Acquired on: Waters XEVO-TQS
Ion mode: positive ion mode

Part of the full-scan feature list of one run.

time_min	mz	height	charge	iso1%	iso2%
8.90	518.346	4.9e6	-	-	-
8.90	606.040	3.9e6	-	-	-
8.90	517.834	2.9e6	-	-	-
8.90	627.995	2.6e6	-	-	-
8.95	695.844	6.1e6	-	-	-
8.95	667.488	3.2e6	-	-	-
8.95	562.001	3.1e6	-	-	-
8.95	496.006	2.9e6	-	-	-
8.95	491.525	2.4e6	-	-	-
8.95	496.070	2.4e6	-	-	-
9.00	540.622	4.4e6	-	-	-
9.00	628.187	3.6e6	-	-	-
9.00	740.393	3.2e6	-	-	-
9.00	623.579	2.7e6	-	-	-
9.05	118.305	5.4e6	-	-	-
9.05	518.218	5.3e6	-	-	-
9.05	579.476	4.2e6	-	-	-
9.05	539.918	3.9e6	-	-	-
9.05	584.597	3.9e6	-	-	-
9.05	562.065	3.8e6	-	-	-
9.05	606.744	3.3e6	-	-	-
9.05	584.789	2.9e6	-	-	-
9.11	149.740	9.1e6	-	-	-
9.11	150.381	8.3e6	-	-	-
9.11	540.558	5.9e6	-	-	-
9.11	606.232	5.8e6	-	-	-
9.11	583.957	4.5e6	-	-	-
9.11	650.526	3.9e6	-	-	-
9.11	628.635	3.5e6	-	-	-
9.11	605.976	3.3e6	-	-	-
9.16	711.078	9.3e6	-	-	-
9.16	710.950	9.3e6	-	-	-
9.16	710.822	9.2e6	-	-	-
9.16	149.676	8.6e6	-	-	-
9.16	711.142	8.3e6	-	-	-
9.16	711.014	7.8e6	-	-	-
9.16	711.398	7.0e6	-	-	-
9.16	753.642	6.0e6	-	-	-
9.16	540.366	5.0e6	-	-	-
9.16	584.085	5.0e6	-	-	-
9.16	672.353	4.9e6	-	-	-
9.16	606.424	4.7e6	-	-	-
9.16	584.277	4.6e6	-	-	-
9.16	606.296	4.1e6	-	-	-
9.16	606.104	4.0e6	-	-	-
9.16	518.794	3.7e6	-	-	-
9.16	562.578	3.6e6	-	-	-
9.16	650.270	3.4e6	-	-	-
9.16	562.129	3.3e6	-	-	-
9.21	181.111	6.1e6	-	-	-
9.21	540.046	5.8e6	-	-	-
9.21	539.982	5.3e6	-	-	-
9.21	149.612	4.6e6	-	-	-
9.21	117.857	4.5e6	-	-	-
9.21	540.110	4.3e6	-	-	-
9.21	496.262	4.3e6	-	-	-
9.21	518.538	4.0e6	-	-	-
9.21	118.369	4.0e6	-	-	-
9.21	583.893	3.8e6	-	-	-
9.21	518.090	3.4e6	-	-	-
9.26	358.057	6.4e6	-	-	-
9.26	358.313	6.1e6	-	-	-
9.26	118.177	5.8e6	-	-	-
9.26	118.113	4.9e6	-	-	-
9.26	357.865	4.6e6	-	-	-
9.26	540.494	4.2e6	-	-	-
9.32	474.370	7.4e6	-	-	-
9.32	474.434	6.7e6	-	-	-
9.32	535.437	4.9e6	-	-	-
9.37	334.756	8.4e6	-	-	-
9.37	401.779	7.9e6	-	-	-
9.37	402.611	7.5e6	-	-	-
9.37	562.257	5.6e6	-	-	-
9.42	387.824	9.0e6	-	-	-
9.58	798.895	9.0e6	-	-	-
9.74	541.966	9.5e6	-	-	-
9.79	832.946	9.6e6	-	-	-
9.79	833.458	8.1e6	-	-	-
10.90	584.341	9.0e6	-	-	-
11.00	609.689	9.6e6	-	-	-
11.06	683.938	9.1e6	-	-	-
11.16	606.232	9.7e6	-	-	-
11.22	750.378	9.2e6	-	-	-
11.48	474.434	8.8e6	-	-	-
11.48	798.255	8.5e6	-	-	-
11.64	711.270	9.1e6	-	-	-
11.64	98.266	9.1e6	-	-	-
11.64	474.498	8.8e6	-	-	-
11.69	474.242	9.3e6	-	-	-
11.69	752.426	9.1e6	-	-	-
11.74	460.543	8.7e6	-	-	-
11.74	754.218	8.3e6	-	-	-
11.85	325.921	9.6e6	-	-	-
11.90	460.352	8.5e6	-	-	-
11.95	584.405	8.9e6	-	-	-
11.95	570.259	8.7e6	-	-	-
12.01	528.396	9.1e6	-	-	-
12.01	570.323	8.8e6	-	-	-
12.06	240.586	9.7e6	-	-	-
12.11	326.626	9.1e6	-	-	-
12.16	297.626	9.7e6	-	-	-
12.16	239.754	9.4e6	-	-	-
12.22	474.434	9.7e6	-	-	-
12.22	199.293	9.1e6	-	-	-
12.22	518.346	8.6e6	-	-	-
12.22	528.140	8.5e6	-	-	-
12.27	198.653	9.4e6	-	-	-
12.27	666.656	8.1e6	-	-	-
12.32	579.092	8.3e6	-	-	-
12.38	460.159	9.6e6	-	-	-
12.38	297.562	9.4e6	-	-	-
12.38	666.592	8.2e6	-	-	-
12.43	540.302	9.4e6	-	-	-
12.43	622.618	7.9e6	-	-	-
12.69	388.592	9.5e6	-	-	-
12.69	562.193	8.8e6	-	-	-
12.69	754.474	7.3e6	-	-	-
12.74	446.461	9.2e6	-	-	-
12.80	239.754	8.2e6	-	-	-
12.80	297.562	8.0e6	-	-	-
12.80	798.383	7.8e6	-	-	-
12.85	753.962	9.5e6	-	-	-
12.85	754.410	9.1e6	-	-	-
12.85	487.941	8.2e6	-	-	-
12.96	606.360	8.3e6	-	-	-
13.01	518.282	8.5e6	-	-	-
13.06	474.562	9.1e6	-	-	-
13.06	387.824	7.2e6	-	-	-
13.11	528.588	9.4e6	-	-	-
13.11	711.206	9.4e6	-	-	-
13.11	622.618	8.4e6	-	-	-
13.11	540.558	7.9e6	-	-	-
13.11	165.810	7.8e6	-	-	-
13.17	750.378	8.8e6	-	-	-
13.17	166.066	8.5e6	-	-	-
13.27	570.323	8.9e6	-	-	-
13.27	570.515	8.7e6	-	-	-
13.27	460.543	8.5e6	-	-	-
13.32	388.592	8.3e6	-	-	-
13.32	487.941	8.3e6	-	-	-
13.38	798.063	8.3e6	-	-	-
13.43	430.393	8.0e6	-	-	-
13.48	584.469	9.4e6	-	-	-
13.48	562.449	9.2e6	-	-	-
13.54	754.410	8.3e6	-	-	-
13.59	138.857	8.8e6	-	-	-
13.64	570.387	7.9e6	-	-	-
13.69	578.644	7.8e6	-	-	-
13.69	473.986	7.7e6	-	-	-
13.75	540.174	9.1e6	-	-	-
13.75	528.076	7.8e6	-	-	-
13.75	138.728	7.6e6	-	-	-
13.80	798.383	8.0e6	-	-	-
13.90	798.191	9.3e6	-	-	-
14.01	562.193	9.5e6	-	-	-
14.01	496.390	9.1e6	-	-	-
14.06	142.122	8.7e6	-	-	-
14.06	490.565	8.7e6	-	-	-
14.06	325.921	8.2e6	-	-	-
14.17	622.618	8.3e6	-	-	-
14.22	528.140	8.9e6	-	-	-
14.27	606.488	8.0e6	-	-	-
14.27	139.113	7.9e6	-	-	-
14.33	584.149	9.7e6	-	-	-
14.33	540.494	9.6e6	-	-	-
14.33	584.085	8.8e6	-	-	-
14.38	142.186	8.6e6	-	-	-
14.43	142.058	8.4e6	-	-	-
14.43	141.802	7.6e6	-	-	-
14.54	199.101	8.6e6	-	-	-
14.64	496.326	8.8e6	-	-	-
